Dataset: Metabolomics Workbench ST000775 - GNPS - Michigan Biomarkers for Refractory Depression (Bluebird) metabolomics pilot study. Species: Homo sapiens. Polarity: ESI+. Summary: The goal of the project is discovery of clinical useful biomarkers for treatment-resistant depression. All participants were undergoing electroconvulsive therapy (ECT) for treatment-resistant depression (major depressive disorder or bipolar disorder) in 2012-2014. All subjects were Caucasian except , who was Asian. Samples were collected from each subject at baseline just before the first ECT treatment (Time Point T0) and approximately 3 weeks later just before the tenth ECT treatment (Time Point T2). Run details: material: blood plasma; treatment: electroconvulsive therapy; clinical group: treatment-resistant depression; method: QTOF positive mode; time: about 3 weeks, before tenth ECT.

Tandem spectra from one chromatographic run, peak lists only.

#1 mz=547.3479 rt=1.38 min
59.063 / 1,
104.109 / 4,
105.112 / 1,
124.999 / 1,
134.091 / 1,
166.067 / 1,
184.073 / 11,
185.073 / 4,
186.081 / 4,
209.114 / 1,
292.227 / 2,
403.220 / 1,
427.001 / 2,
445.008 / 1,
450.394 / 2,
450.409 / 1,
487.032 / 2,
502.321 / 1,
529.329 / 4,
529.355 / 1,
530.370 / 13,
545.604 / 1,
547.351 / 100

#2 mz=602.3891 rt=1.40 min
104.107 / 3,
184.073 / 12,
526.329 / 5,
544.339 / 100,
602.396 / 10

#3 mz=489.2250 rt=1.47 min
59.062 / 30,
105.068 / 4,
116.976 / 4,
133.085 / 6,
195.033 / 13,
196.129 / 3,
209.114 / 7,
217.018 / 3,
237.085 / 9,
294.991 / 3,
295.140 / 7,
323.234 / 3,
360.216 / 2,
368.983 / 2,
383.127 / 3,
391.334 / 3,
391.348 / 2,
392.347 / 59,
408.369 / 3,
409.367 / 30,
418.377 / 6,
428.999 / 2,
429.018 / 8,
436.373 / 4,
471.357 / 5,
472.328 / 9,
472.346 / 3,
489.228 / 100

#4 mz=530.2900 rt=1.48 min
100.113 / 3,
103.038 / 4,
157.050 / 3,
161.130 / 3,
203.176 / 5,
215.157 / 2,
269.227 / 5,
281.247 / 6,
299.264 / 3,
317.275 / 2,
336.223 / 3,
389.269 / 66,
410.172 / 3,
471.245 / 16,
477.381 / 3,
495.396 / 4,
513.417 / 7,
518.334 / 4,
530.288 / 100

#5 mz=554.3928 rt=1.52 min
184.073 / 54,
457.350 / 3,
496.338 / 100,
501.391 / 3,
519.408 / 6,
537.412 / 7,
554.398 / 11

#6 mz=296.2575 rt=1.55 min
67.054 / 8,
69.075 / 4,
81.069 / 11,
87.041 / 7,
88.083 / 14,
107.049 / 7,
114.950 / 7,
116.971 / 32,
123.110 / 3,
149.022 / 67,
166.008 / 8,
184.019 / 17,
195.031 / 5,
195.040 / 16,
196.042 / 28,
197.037 / 22,
205.096 / 16,
238.088 / 37,
240.087 / 15,
279.164 / 18,
279.189 / 5,
279.231 / 13,
296.256 / 100

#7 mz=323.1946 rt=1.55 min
98.979 / 4,
99.015 / 2,
104.996 / 3,
109.100 / 1,
262.972 / 8,
262.987 / 8,
305.250 / 4,
306.248 / 6,
323.199 / 100

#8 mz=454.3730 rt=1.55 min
57.073 / 4,
71.088 / 3,
89.060 / 9,
99.116 / 3,
133.085 / 15,
135.102 / 4,
141.091 / 3,
149.020 / 8,
177.117 / 6,
239.145 / 3,
257.247 / 5,
260.082 / 5,
279.149 / 3,
282.279 / 4,
283.172 / 12,
287.264 / 5,
313.276 / 55,
313.301 / 3,
350.201 / 3,
418.332 / 3,
419.335 / 6,
437.261 / 4,
437.344 / 88,
454.370 / 100

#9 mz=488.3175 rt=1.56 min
89.058 / 6,
100.117 / 3,
146.873 / 10,
195.116 / 9,
217.020 / 19,
266.183 / 16,
267.157 / 11,
321.237 / 12,
369.353 / 8,
391.342 / 100,
408.368 / 51,
417.349 / 7,
417.374 / 19,
428.007 / 7,
428.026 / 4,
435.373 / 17,
435.398 / 5,
453.405 / 7,
471.315 / 7,
471.350 / 14,
471.388 / 53,
471.411 / 14,
488.323 / 12

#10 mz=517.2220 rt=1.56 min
217.024 / 38,
239.004 / 83,
264.256 / 5,
323.190 / 100,
323.217 / 16,
389.027 / 18,
403.277 / 18,
481.379 / 26,
499.396 / 50,
517.227 / 94

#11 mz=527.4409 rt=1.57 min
59.062 / 28,
133.096 / 5,
178.119 / 2,
195.034 / 2,
217.023 / 2,
238.993 / 4,
327.203 / 3,
328.210 / 3,
467.210 / 1,
482.389 / 6,
509.380 / 3,
510.411 / 18,
518.322 / 1,
527.441 / 100

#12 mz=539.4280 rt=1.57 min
159.116 / 8,
223.165 / 4,
279.227 / 11,
319.247 / 5,
345.278 / 8,
379.162 / 6,
379.289 / 10,
391.157 / 11,
391.357 / 27,
405.354 / 4,
405.377 / 9,
407.318 / 15,
440.375 / 6,
457.353 / 5,
457.412 / 3,
459.353 / 5,
467.382 / 11,
468.389 / 14,
479.123 / 5,
485.402 / 16,
486.374 / 3,
503.413 / 43,
504.382 / 9,
504.399 / 43,
520.015 / 5,
521.415 / 100,
522.407 / 3,
522.424 / 7
